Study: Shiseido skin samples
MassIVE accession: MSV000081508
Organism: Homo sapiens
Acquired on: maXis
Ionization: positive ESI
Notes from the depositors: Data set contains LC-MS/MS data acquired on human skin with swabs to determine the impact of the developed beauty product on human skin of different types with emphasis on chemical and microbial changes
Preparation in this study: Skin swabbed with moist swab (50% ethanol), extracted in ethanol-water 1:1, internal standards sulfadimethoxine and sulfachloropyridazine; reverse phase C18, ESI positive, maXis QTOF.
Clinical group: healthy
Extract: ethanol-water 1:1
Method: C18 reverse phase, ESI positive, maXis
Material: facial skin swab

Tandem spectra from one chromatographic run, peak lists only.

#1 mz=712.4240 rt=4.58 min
147.100 : 58
199.153 : 67
220.132 : 73
319.183 : 56
389.855 : 85
410.829 : 57
419.310 : 69
494.783 : 72
495.278 : 63
510.279 : 85
518.240 : 69
535.069 : 58
565.404 : 105
567.050 : 68
587.421 : 89
588.756 : 56
600.647 : 58
602.725 : 87
628.310 : 66
636.717 : 66
647.243 : 63
651.216 : 60
653.732 : 59
685.047 : 66
709.427 : 63
709.949 : 115
710.414 : 141
712.422 : 999

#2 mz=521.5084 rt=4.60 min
229.124 : 127
263.145 : 159
283.896 : 127
288.045 : 129
289.983 : 150
311.055 : 153
339.942 : 166
363.200 : 148
390.788 : 138
395.984 : 135
404.347 : 126
414.789 : 145
416.177 : 233
433.945 : 154
451.486 : 135
459.787 : 127
464.330 : 148
494.775 : 138
498.499 : 725
498.878 : 147
498.991 : 316
504.836 : 173
507.496 : 999
507.991 : 276
511.500 : 129
512.026 : 203
519.013 : 157
520.002 : 139

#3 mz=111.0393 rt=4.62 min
79.019 : 999
99.886 : 364
104.906 : 526

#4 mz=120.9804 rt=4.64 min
83.017 : 66
84.961 : 999
84.997 : 86
85.964 : 88
88.024 : 165
100.036 : 95
102.011 : 152
102.969 : 446
105.068 : 72
120.982 : 599

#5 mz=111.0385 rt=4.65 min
74.979 : 459
79.048 : 407
88.025 : 978
91.025 : 549
95.031 : 497
97.025 : 544
99.009 : 459
100.033 : 999
102.992 : 587

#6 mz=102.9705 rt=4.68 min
79.017 : 145
84.960 : 999
84.983 : 83
85.006 : 81
88.026 : 281
89.019 : 113
102.974 : 130

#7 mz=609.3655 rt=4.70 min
89.068 : 33
103.074 : 106
129.091 : 32
133.088 : 45
140.094 : 35
161.117 : 37
209.235 : 42
235.164 : 27
266.171 : 30
285.179 : 36
290.177 : 37
298.200 : 26
304.181 : 35
311.913 : 28
341.391 : 29
420.334 : 29
459.797 : 27
532.437 : 32
546.740 : 29
556.553 : 29
565.008 : 32
605.849 : 27
606.354 : 168
606.808 : 35
606.884 : 123
607.347 : 34
607.391 : 39
609.365 : 999

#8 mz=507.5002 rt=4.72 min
103.075 : 394
118.098 : 180
123.081 : 136
131.106 : 129
133.086 : 141
177.117 : 163
196.957 : 206
205.145 : 157
252.034 : 139
322.894 : 153
324.929 : 146
327.823 : 140
339.979 : 145
369.373 : 176
373.787 : 161
390.361 : 202
417.826 : 172
428.843 : 224
451.488 : 165
460.812 : 149
462.978 : 141
478.840 : 139
479.763 : 172
491.102 : 170
498.490 : 999
503.063 : 152
505.318 : 149
507.500 : 930

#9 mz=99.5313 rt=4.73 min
79.018 : 520
88.023 : 999
97.030 : 518
98.031 : 136

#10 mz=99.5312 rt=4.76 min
79.019 : 431
88.023 : 999
89.027 : 90
91.026 : 115
97.029 : 286

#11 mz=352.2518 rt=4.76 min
145.081 : 181
166.042 : 153
234.926 : 155
234.946 : 149
235.081 : 163
257.862 : 213
263.919 : 195
290.218 : 92
290.905 : 211
306.002 : 145
306.248 : 143
308.887 : 223
313.206 : 105
314.877 : 173
323.390 : 137
324.897 : 151
329.891 : 115
331.400 : 203
331.881 : 60
334.885 : 96
336.916 : 115
339.905 : 201
352.251 : 999

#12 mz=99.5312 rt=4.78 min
79.017 : 999
87.003 : 200
88.023 : 887
97.030 : 816

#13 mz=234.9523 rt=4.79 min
109.032 : 207
170.043 : 199
177.969 : 176
198.929 : 146
200.952 : 224
206.940 : 188
207.056 : 167
207.075 : 113
213.079 : 199
216.943 : 742
219.957 : 203
221.966 : 217
223.064 : 105
223.945 : 186
231.941 : 207
234.951 : 999

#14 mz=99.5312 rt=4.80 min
80.993 : 497
88.024 : 999
97.028 : 605

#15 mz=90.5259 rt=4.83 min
79.017 : 268
81.524 : 192
88.025 : 999

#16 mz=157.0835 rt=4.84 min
93.072 : 153
106.965 : 114
118.005 : 169
119.958 : 86
124.969 : 169
134.944 : 123
134.977 : 153
134.999 : 75
135.942 : 129
138.990 : 83
142.984 : 126
157.083 : 999

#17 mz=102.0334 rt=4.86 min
79.018 : 999
84.961 : 527
88.023 : 911
97.028 : 480

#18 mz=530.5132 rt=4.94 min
103.074 : 156
133.087 : 228
177.116 : 227
211.079 : 162
244.908 : 243
247.924 : 150
281.887 : 182
298.046 : 175
306.333 : 241
359.874 : 158
387.227 : 165
388.786 : 282
396.005 : 165
396.169 : 204
417.831 : 175
450.442 : 251
482.924 : 210
498.484 : 180
500.430 : 202
506.833 : 195
507.495 : 999
508.165 : 189
512.311 : 184
516.505 : 230
517.002 : 206
519.494 : 215
522.466 : 191
528.378 : 158

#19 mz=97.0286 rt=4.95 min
78.969 : 897
97.029 : 999

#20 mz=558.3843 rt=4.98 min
171.140 : 999
172.138 : 93
251.176 : 141
273.118 : 104
340.902 : 181
343.325 : 130
360.871 : 112
413.494 : 259
445.247 : 104
445.830 : 106
456.864 : 187
465.813 : 178
484.281 : 109
485.277 : 99
493.713 : 94
502.802 : 122
505.430 : 210
509.838 : 165
519.796 : 178
521.345 : 141
525.297 : 125
537.453 : 138
541.354 : 381
542.355 : 117
546.029 : 101
555.384 : 106
556.656 : 117
558.384 : 428

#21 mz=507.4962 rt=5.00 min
95.026 : 206
165.099 : 166
177.116 : 149
221.143 : 110
223.132 : 115
239.078 : 131
263.907 : 136
304.875 : 117
306.863 : 124
312.874 : 134
319.941 : 110
335.850 : 139
341.397 : 136
342.917 : 172
394.182 : 112
395.902 : 191
421.798 : 154
430.851 : 116
449.860 : 145
451.964 : 128
452.795 : 154
453.040 : 116
453.913 : 121
470.801 : 121
480.465 : 134
488.805 : 165
498.498 : 315
507.492 : 999

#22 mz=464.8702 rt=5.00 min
81.030 : 501
103.073 : 377
202.122 : 514
247.871 : 402
291.110 : 514
296.855 : 361
314.858 : 402
323.154 : 419
328.380 : 365
334.836 : 497
336.316 : 394
339.409 : 435
357.856 : 348
358.819 : 443
363.173 : 361
366.869 : 730
375.133 : 369
375.836 : 385
392.830 : 414
395.845 : 356
398.824 : 390
404.882 : 477
410.823 : 518
410.859 : 713
446.857 : 999
449.211 : 419
460.043 : 365
461.919 : 369

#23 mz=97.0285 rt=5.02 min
78.998 : 999

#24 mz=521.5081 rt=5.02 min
121.057 : 172
133.061 : 175
145.077 : 186
145.112 : 119
147.097 : 154
184.131 : 120
226.956 : 124
250.908 : 150
257.135 : 137
261.035 : 132
265.113 : 115
299.103 : 128
310.904 : 130
312.171 : 120
341.202 : 120
414.778 : 119
422.889 : 136
451.485 : 284
475.669 : 137
491.531 : 132
498.490 : 537
498.997 : 305
499.159 : 128
500.488 : 175
507.495 : 999
507.998 : 132
517.007 : 180
520.008 : 141

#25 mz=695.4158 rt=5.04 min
103.078 : 78
178.118 : 110
233.059 : 75
297.159 : 101
310.829 : 75
320.903 : 66
381.820 : 106
383.272 : 66
411.258 : 85
417.828 : 86
419.830 : 95
426.720 : 121
466.972 : 91
473.302 : 85
478.828 : 112
495.822 : 75
523.033 : 67
530.343 : 86
541.775 : 66
560.172 : 111
564.300 : 94
622.780 : 107
626.787 : 100
629.979 : 90
677.980 : 58
692.493 : 132
693.487 : 60
695.419 : 999

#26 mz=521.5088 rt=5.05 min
87.082 : 196
103.077 : 353
131.123 : 184
147.100 : 152
189.134 : 151
209.193 : 151
237.801 : 246
247.095 : 154
262.920 : 161
289.204 : 187
321.932 : 214
340.926 : 232
349.905 : 288
404.489 : 320
426.833 : 211
451.507 : 151
451.988 : 157
488.300 : 163
498.492 : 522
498.976 : 160
504.787 : 174
507.500 : 999
508.001 : 258
508.148 : 151
508.504 : 174
516.501 : 337
516.991 : 160
518.998 : 175

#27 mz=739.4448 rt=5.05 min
147.100 : 64
170.121 : 73
220.878 : 63
312.214 : 89
430.788 : 61
450.826 : 69
454.309 : 101
464.783 : 55
511.136 : 57
539.304 : 51
557.340 : 53
559.101 : 51
570.719 : 88
576.736 : 58
589.217 : 62
594.760 : 124
600.439 : 81
602.096 : 93
614.210 : 63
614.823 : 66
626.714 : 62
633.061 : 78
644.336 : 60
646.705 : 83
676.962 : 59
698.727 : 129
704.742 : 57
739.451 : 999

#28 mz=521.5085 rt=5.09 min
103.074 : 362
117.076 : 118
158.107 : 163
177.117 : 119
247.088 : 127
287.856 : 137
289.132 : 141
299.895 : 137
318.812 : 180
321.930 : 437
342.916 : 131
404.205 : 156
410.847 : 133
436.904 : 137
453.945 : 152
464.218 : 138
471.794 : 132
486.109 : 136
498.500 : 291
499.783 : 160
503.320 : 162
507.498 : 999
507.584 : 160
507.998 : 472
509.008 : 128
509.511 : 145
516.503 : 278
518.290 : 148

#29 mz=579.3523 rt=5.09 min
103.074 : 167
117.093 : 56
133.087 : 47
161.122 : 81
165.088 : 58
205.179 : 55
268.169 : 85
282.087 : 46
302.864 : 54
308.911 : 45
359.876 : 72
375.021 : 49
389.862 : 43
407.802 : 46
407.904 : 82
408.868 : 44
446.854 : 48
468.814 : 43
476.100 : 60
513.313 : 47
556.778 : 53
558.934 : 49
559.082 : 44
561.127 : 46
576.317 : 41
576.855 : 52
577.360 : 75
579.356 : 999

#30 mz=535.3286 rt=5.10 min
103.075 : 69
117.089 : 127
147.098 : 120
172.107 : 95
192.055 : 74
217.891 : 118
218.118 : 82
254.906 : 91
272.923 : 97
316.882 : 69
345.134 : 76
363.329 : 78
375.805 : 81
376.819 : 121
377.213 : 71
421.248 : 118
428.808 : 70
432.799 : 75
458.325 : 69
460.132 : 70
477.804 : 114
482.336 : 85
484.319 : 94
494.285 : 94
503.281 : 91
532.313 : 170
533.318 : 231
535.329 : 999

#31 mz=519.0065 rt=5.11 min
133.085 : 88
150.966 : 85
223.153 : 87
230.897 : 91
248.917 : 77
254.124 : 96
301.917 : 78
318.173 : 85
339.938 : 119
371.948 : 79
382.164 : 80
395.480 : 98
417.197 : 85
441.488 : 124
451.490 : 97
453.960 : 88
473.968 : 83
474.856 : 82
484.279 : 82
498.493 : 336
500.230 : 95
504.241 : 100
507.503 : 999
507.996 : 155
511.129 : 78
516.400 : 78
517.314 : 103
519.006 : 150

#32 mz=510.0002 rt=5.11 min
103.077 : 117
150.971 : 121
161.113 : 136
168.974 : 127
177.106 : 101
211.938 : 108
223.140 : 120
227.920 : 116
233.087 : 131
236.960 : 114
267.988 : 124
271.118 : 114
301.902 : 126
337.950 : 132
355.102 : 132
401.218 : 115
433.945 : 189
441.189 : 111
451.487 : 267
452.989 : 100
466.270 : 104
466.324 : 103
498.495 : 999
499.007 : 197
499.500 : 187
507.498 : 976
507.994 : 141
508.499 : 172

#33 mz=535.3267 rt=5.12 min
103.077 : 228
143.106 : 181
217.107 : 220
245.185 : 204
245.899 : 163
266.137 : 184
293.183 : 165
325.039 : 200
371.226 : 163
373.858 : 171
374.811 : 194
377.764 : 196
381.014 : 200
389.862 : 224
420.833 : 165
429.341 : 230
453.105 : 198
471.317 : 206
480.792 : 171
494.738 : 171
506.803 : 235
511.142 : 165
512.789 : 192
531.971 : 220
532.317 : 312
533.313 : 375
533.394 : 181
535.325 : 999

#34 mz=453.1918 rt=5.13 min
133.087 : 29
139.073 : 38
167.061 : 37
177.161 : 35
212.104 : 34
222.038 : 27
244.986 : 30
269.008 : 56
269.113 : 40
287.018 : 33
294.366 : 38
313.038 : 135
328.880 : 28
329.883 : 31
330.892 : 32
347.190 : 33
351.370 : 31
358.169 : 46
365.680 : 35
368.398 : 31
406.358 : 32
423.386 : 28
427.223 : 28
432.865 : 29
438.162 : 34
441.907 : 27
451.259 : 31
453.193 : 999

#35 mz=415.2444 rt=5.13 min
89.061 : 121
125.008 : 145
169.014 : 118
215.056 : 95
263.962 : 197
271.845 : 136
291.864 : 102
297.844 : 107
298.280 : 122
320.322 : 127
323.852 : 166
327.141 : 108
329.878 : 166
330.385 : 133
330.885 : 156
332.847 : 238
349.853 : 116
350.161 : 176
354.084 : 102
369.360 : 179
378.454 : 121
382.870 : 173
389.915 : 133
391.367 : 159
398.872 : 202
408.899 : 105
413.310 : 221
415.245 : 999

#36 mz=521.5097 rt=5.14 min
117.102 : 147
161.121 : 180
173.069 : 151
247.871 : 166
261.111 : 183
284.866 : 166
287.164 : 188
305.368 : 165
320.913 : 144
331.979 : 145
336.189 : 173
342.923 : 177
345.040 : 147
376.375 : 139
386.015 : 144
387.858 : 139
392.043 : 147
414.980 : 151
476.308 : 153
481.872 : 197
498.497 : 690
498.993 : 133
507.499 : 999
507.560 : 136
507.992 : 348
509.514 : 138
516.510 : 232
519.013 : 291

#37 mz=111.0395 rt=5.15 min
74.973 : 124
87.004 : 402
88.022 : 999
97.028 : 459
100.029 : 640
100.853 : 47
102.033 : 187

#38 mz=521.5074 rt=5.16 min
103.076 : 97
155.105 : 61
237.140 : 72
239.139 : 68
292.977 : 74
297.086 : 61
321.928 : 122
329.203 : 67
345.968 : 82
356.192 : 66
390.979 : 85
415.211 : 109
426.827 : 66
433.945 : 82
454.928 : 120
458.829 : 87
467.931 : 85
470.862 : 61
484.782 : 75
489.937 : 69
498.487 : 241
498.992 : 182
507.497 : 999
508.021 : 74
508.143 : 61
508.494 : 90
516.499 : 165
519.319 : 165

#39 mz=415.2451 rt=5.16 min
103.056 : 102
119.086 : 999
133.061 : 156
135.081 : 380
153.100 : 152
162.102 : 100
229.214 : 88
244.093 : 92
255.828 : 137
272.903 : 113
275.213 : 93
294.866 : 99
311.793 : 105
314.795 : 103
314.838 : 97
320.897 : 93
324.841 : 97
329.892 : 164
332.878 : 95
354.868 : 94
365.701 : 119
366.293 : 124
367.878 : 100
370.879 : 121
374.877 : 97
396.874 : 100
405.886 : 107
412.798 : 107

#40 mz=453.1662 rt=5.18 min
101.064 : 23
155.072 : 25
161.098 : 21
190.054 : 35
211.957 : 22
232.105 : 9
253.166 : 27
295.174 : 22
295.819 : 33
305.159 : 38
322.850 : 22
327.177 : 24
333.819 : 19
355.412 : 19
359.856 : 32
374.909 : 16
376.806 : 23
378.871 : 32
390.887 : 23
432.867 : 18
433.868 : 22
436.342 : 10
437.194 : 21
438.848 : 36
449.365 : 22
450.792 : 22
450.843 : 13
453.171 : 999

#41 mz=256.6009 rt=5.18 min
89.059 : 126
107.084 : 207
107.118 : 145
110.975 : 171
133.084 : 141
135.078 : 342
136.988 : 156
146.995 : 149
147.042 : 192
149.010 : 98
158.997 : 182
160.047 : 186
169.051 : 186
175.005 : 203
182.937 : 182
187.018 : 139
192.036 : 177
200.926 : 109
204.124 : 77
214.079 : 156
221.034 : 100
227.079 : 685
230.929 : 145
236.088 : 404
236.950 : 677
245.085 : 529
254.097 : 999
254.960 : 150

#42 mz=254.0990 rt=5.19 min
98.975 : 152
135.081 : 100
147.044 : 81
160.043 : 127
165.129 : 135
178.060 : 123
198.930 : 292
199.915 : 86
216.942 : 330
217.109 : 66
219.096 : 128
221.161 : 118
227.065 : 77
228.958 : 86
229.974 : 95
230.934 : 123
232.924 : 121
233.930 : 52
234.951 : 999
235.951 : 110
235.991 : 211
236.083 : 42
236.916 : 100
236.955 : 59
237.864 : 79
240.030 : 111
245.092 : 249
254.101 : 486

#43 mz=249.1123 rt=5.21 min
119.091 : 181
132.147 : 56
140.918 : 321
163.072 : 246
194.907 : 508
207.051 : 173
214.921 : 287
221.932 : 226
231.922 : 234
232.058 : 170
232.926 : 215
233.073 : 145
234.949 : 204
239.952 : 285
240.050 : 265
249.115 : 999

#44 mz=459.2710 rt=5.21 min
125.004 : 201
169.032 : 129
175.080 : 74
204.081 : 65
205.141 : 112
226.127 : 73
231.062 : 109
232.156 : 114
293.196 : 80
295.861 : 72
324.136 : 68
340.901 : 85
353.353 : 95
387.223 : 80
393.305 : 88
396.784 : 77
397.343 : 67
404.836 : 72
424.241 : 89
425.793 : 69
433.930 : 79
438.857 : 64
443.362 : 75
456.266 : 69
456.823 : 142
457.272 : 278
457.312 : 131
459.269 : 999

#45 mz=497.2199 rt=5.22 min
103.077 : 124
133.086 : 80
207.079 : 42
222.141 : 60
230.133 : 47
242.942 : 41
246.143 : 51
259.161 : 65
269.010 : 46
283.894 : 40
289.144 : 48
300.916 : 42
315.844 : 60
320.883 : 44
357.062 : 55
399.304 : 67
400.857 : 46
407.862 : 71
409.862 : 42
424.810 : 44
437.212 : 42
439.842 : 47
450.488 : 47
456.931 : 42
463.268 : 40
470.830 : 40
488.534 : 49
497.217 : 999

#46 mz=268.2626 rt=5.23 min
157.021 : 66
176.946 : 64
177.061 : 50
191.054 : 57
193.980 : 66
195.911 : 43
207.133 : 37
232.928 : 42
233.892 : 65
248.943 : 157
250.941 : 133
251.143 : 15
266.242 : 74
268.263 : 999

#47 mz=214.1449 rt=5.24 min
116.002 : 952
156.958 : 669
158.975 : 867
160.028 : 999
183.934 : 848
192.986 : 490
194.908 : 688
195.172 : 490
202.955 : 679
210.942 : 904
211.953 : 848
214.144 : 848

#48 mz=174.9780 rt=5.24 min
130.037 : 387
133.062 : 404
138.958 : 999
149.057 : 404
156.961 : 710
157.052 : 191
163.050 : 578

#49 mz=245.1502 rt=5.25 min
162.911 : 125
181.079 : 76
227.018 : 57
234.930 : 90
243.033 : 27
245.151 : 999

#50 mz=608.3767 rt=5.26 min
89.060 : 40
103.073 : 57
104.078 : 37
117.095 : 65
131.108 : 49
147.099 : 79
148.104 : 40
165.112 : 43
178.117 : 33
241.147 : 36
275.890 : 45
286.122 : 36
323.141 : 41
342.818 : 34
377.223 : 52
387.232 : 34
391.034 : 40
398.355 : 50
419.831 : 36
452.934 : 36
462.782 : 33
537.343 : 58
563.222 : 120
583.484 : 49
605.356 : 64
605.879 : 119
606.371 : 206
608.371 : 999

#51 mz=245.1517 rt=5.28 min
98.112 : 121
157.902 : 69
230.925 : 77
245.149 : 999
